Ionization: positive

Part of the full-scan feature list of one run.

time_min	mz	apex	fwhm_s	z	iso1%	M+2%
16.46	621.585	4.9e1	3	-	-	-
16.46	569.534	3.4e1	3	-	-	-
16.46	574.490	3.3e1	5	-	-	-
16.46	546.469	3.0e1	5	-	-	-
16.46	572.470	2.0e1	8	-	-	-
16.46	141.000	1.9e1	6	-	-	-
16.46	507.423	1.8e1	7	-	-	-
16.46	525.484	1.7e1	3	-	-	-
16.46	495.453	1.7e1	3	-	-	-
16.46	597.575	1.6e1	4	-	-	-
16.46	170.095	1.5e1	6	-	-	-
16.47	604.530	5.9e1	5	-	-	-
16.47	626.149	4.2e1	11	-	-	-
16.47	498.471	2.5e1	4	-	-	-
16.48	631.536	2.3e1	4	-	-	-
16.48	716.659	1.5e1	3	-	-	-
16.49	705.464	7.7e1	3	-	-	-
16.49	590.522	4.7e1	4	-	-	-
16.49	524.486	3.6e1	3	-	-	-
16.49	639.163	3.6e1	6	-	-	-
16.49	560.486	3.0e1	7	-	-	-
16.49	508.447	2.9e1	5	-	-	-
16.49	520.454	2.5e1	7	-	-	-
16.49	182.194	2.2e1	7	-	-	-
16.49	533.444	2.2e1	6	-	-	-
16.49	670.562	1.8e1	3	-	-	-
16.49	171.151	1.4e1	4	-	-	-
16.50	624.600	4.7e1	13	-	-	-
16.50	562.497	4.1e1	4	-	-	-
16.50	574.499	3.1e1	8	-	-	-
16.50	614.527	2.3e1	4	-	-	-
16.51	646.575	4.4e1	4	-	-	-
16.51	605.548	3.2e1	6	-	-	-
16.51	103.960	2.7e1	9	-	-	-
16.51	539.500	2.5e1	6	-	-	-
16.51	545.445	2.4e1	6	-	-	-
16.51	544.435	1.8e1	7	-	-	-
16.52	566.526	6.8e1	5	-	-	-
16.52	102.131	2.4e1	6	-	-	-
16.52	603.525	2.0e1	5	-	-	-
16.52	102.085	1.8e1	7	-	-	-
16.52	599.393	1.5e1	4	-	-	-
16.52	587.485	1.3e1	5	-	-	-
16.52	510.464	3.4e1	3	-	-	-
16.52	595.551	3.3e1	4	-	-	-
16.52	686.593	2.8e1	4	-	-	-
16.52	558.462	2.3e1	5	-	-	-
16.52	523.467	2.2e1	10	-	-	-
16.53	636.602	4.8e1	12	-	-	-
16.53	607.565	3.6e1	6	-	-	-
16.53	139.995	2.7e1	6	-	-	-
16.53	546.464	2.5e1	4	-	-	-
16.53	686.612	2.3e1	12	-	-	-
16.53	430.885	1.3e1	3	-	-	-
16.53	414.260	1.3e1	4	-	-	-
16.54	644.564	4.0e1	3	-	-	-
16.54	593.542	3.3e1	14	-	-	-
16.54	146.988	2.8e1	4	-	-	-
16.54	567.541	1.9e1	5	-	-	-
16.54	186.147	1.5e1	10	-	-	-
16.54	712.617	1.4e1	4	-	-	-
16.54	494.771	1.3e1	5	-	-	-
16.54	730.685	1.3e1	4	-	-	-
16.54	492.435	1.3e1	3	-	-	-
16.55	617.422	6.9e1	4	-	-	-
16.55	568.540	6.3e1	6	-	-	-
16.55	616.536	3.9e1	8	-	-	-
16.55	265.957	3.8e1	12	-	-	-
16.55	554.539	3.4e1	6	1	50	-
16.55	506.435	1.9e1	6	-	-	-
16.55	619.405	1.7e1	5	-	-	-
16.55	597.467	1.3e1	5	-	-	-
16.56	618.557	5.6e1	8	-	-	-
16.56	646.573	3.8e1	2	-	-	-
16.56	526.506	3.7e1	5	-	-	-
16.56	688.614	2.4e1	6	-	-	-
16.57	594.561	6.7e1	11	-	-	-
16.57	628.544	2.3e1	7	-	-	-
16.57	645.568	1.9e1	5	-	-	-
16.57	492.422	1.9e1	3	-	-	-
16.57	147.938	1.6e1	5	-	-	-
16.58	538.498	4.9e1	4	-	-	-
16.58	588.515	4.6e1	4	-	-	-
16.58	612.151	3.5e1	4	-	-	-
16.58	583.576	2.9e1	4	-	-	-
16.58	674.604	2.8e1	6	-	-	-
16.58	112.024	2.5e1	5	-	-	-
16.58	577.521	2.4e1	3	-	-	-
16.58	528.510	2.0e1	3	-	-	-
16.59	586.493	2.7e1	5	-	-	-
16.59	549.467	2.3e1	3	-	-	-
16.59	170.097	1.7e1	2	-	-	-
16.60	634.588	6.0e1	8	-	-	-
16.60	524.471	4.6e1	3	-	-	-
16.60	158.964	3.3e1	21	-	-	-
16.60	532.455	2.8e1	7	-	-	-
16.60	338.329	2.6e1	7	-	-	-
16.60	663.614	2.3e1	8	-	-	-
16.60	651.606	2.2e1	3	-	-	-
16.60	498.464	1.9e1	5	-	-	-
16.60	139.987	1.8e1	7	-	-	-
16.60	136.024	1.5e1	11	-	-	-
16.61	182.189	3.0e1	4	-	-	-
16.61	560.490	2.6e1	4	-	-	-
16.61	652.640	2.4e1	8	-	-	-
16.61	628.515	2.3e1	4	-	-	-
16.61	112.020	2.1e1	6	-	-	-
16.62	620.578	6.4e1	7	-	-	-
16.62	650.612	4.3e1	7	-	-	-
16.62	624.604	3.7e1	5	-	-	-
16.62	676.624	2.9e1	5	-	-	-
16.62	494.436	2.0e1	6	-	-	-
16.62	514.497	1.8e1	4	-	-	-
16.62	718.687	1.5e1	4	-	-	-
16.62	464.383	1.3e1	4	-	-	-
16.62	143.969	1.3e1	5	-	-	-
16.63	594.549	6.3e1	2	-	-	-
16.63	550.503	4.7e1	4	-	-	-
16.63	564.513	4.6e1	12	-	-	-
16.63	579.537	2.4e1	5	-	-	-
16.63	572.461	2.2e1	4	-	-	-
16.63	613.528	1.3e1	3	-	-	-
16.63	146.983	3.2e1	6	-	-	-
16.63	633.567	3.0e1	7	-	-	-
16.63	661.601	2.7e1	3	-	-	-
16.63	487.335	2.3e1	4	-	-	-
16.63	631.564	1.8e1	8	-	-	-
16.63	698.606	1.4e1	4	-	-	-
16.64	604.541	4.9e1	6	-	-	-
16.64	273.157	3.8e1	4	-	-	-
16.64	686.604	2.0e1	4	-	-	-
16.64	259.150	1.5e1	3	-	-	-
16.64	665.626	1.5e1	8	-	-	-
16.65	279.155	7.4e1	4	-	-	-
16.65	415.258	6.7e1	5	-	-	-
16.65	582.555	4.6e1	6	-	-	-
16.65	512.483	2.6e1	4	-	-	-
16.65	422.303	1.7e1	3	-	-	-
16.65	304.961	1.7e1	5	-	-	-
16.65	184.985	1.7e1	6	-	-	-
16.65	506.447	1.4e1	2	-	-	-
16.66	670.569	2.4e1	8	-	-	-
16.66	628.524	2.4e1	6	-	-	-
16.66	614.532	2.0e1	4	-	-	-
16.66	539.498	1.9e1	8	-	-	-
16.66	704.661	1.8e1	4	-	-	-
16.67	540.515	2.8e1	3	-	-	-
16.67	508.457	2.2e1	4	-	-	-
16.67	679.631	1.6e1	4	-	-	-
16.68	783.521	4.4e1	4	-	-	-
16.68	371.300	4.3e1	4	-	-	-
16.68	574.493	3.1e1	7	-	-	-
16.68	637.611	2.2e1	7	-	-	-
16.68	645.572	1.7e1	5	-	-	-
16.69	538.491	4.6e1	4	-	-	-
16.69	182.186	2.2e1	4	-	-	-
16.69	544.450	1.6e1	3	-	-	-
16.69	124.092	1.3e1	10	-	-	-
16.70	646.580	4.3e1	6	-	-	-
16.70	662.611	4.3e1	7	-	-	-
16.70	674.602	3.3e1	3	-	-	-
16.70	215.125	3.1e1	9	-	-	-
16.70	535.458	2.0e1	4	-	-	-
16.71	554.528	5.1e1	10	-	-	-
16.71	562.498	3.7e1	8	-	-	-
16.71	102.133	3.1e1	16	-	-	-
16.71	651.609	2.7e1	4	-	-	-
16.71	617.548	2.3e1	6	-	-	-
16.71	507.438	1.8e1	5	-	-	-
16.72	590.530	4.4e1	8	-	-	-
16.72	648.605	4.4e1	7	-	-	-
16.72	624.597	4.0e1	7	-	-	-
16.72	638.600	3.8e1	4	-	-	-
16.72	146.983	2.7e1	5	-	-	-
16.72	656.568	2.5e1	3	-	-	-
16.72	614.523	2.3e1	5	-	-	-
16.72	663.624	2.2e1	4	-	-	-
16.72	577.515	2.0e1	4	-	-	-
16.72	553.517	1.9e1	6	-	-	-
16.72	430.882	1.8e1	7	-	-	-
16.72	494.429	1.3e1	4	-	-	-
16.73	606.557	6.9e1	9	-	-	-
16.73	660.595	3.6e1	10	-	-	-
16.73	158.967	2.5e1	5	-	-	-
16.73	559.359	1.4e1	5	-	-	-
16.73	587.518	1.3e1	4	-	-	-
16.73	365.876	1.3e1	4	-	-	-
16.74	592.548	6.2e1	6	-	-	-
16.74	144.983	4.9e1	4	-	-	-
16.74	652.627	3.5e1	6	-	-	-
16.74	103.964	2.1e1	13	-	-	-
16.74	556.521	1.7e1	3	-	-	-
16.74	634.578	6.4e1	10	-	-	-
16.74	550.501	5.5e1	5	-	-	-
16.74	632.575	5.0e1	4	-	-	-
16.74	648.592	4.9e1	10	-	-	-
16.74	602.535	3.3e1	4	-	-	-
16.74	338.320	1.8e1	5	-	-	-
16.74	492.428	1.8e1	6	-	-	-
16.74	575.488	1.7e1	3	-	-	-
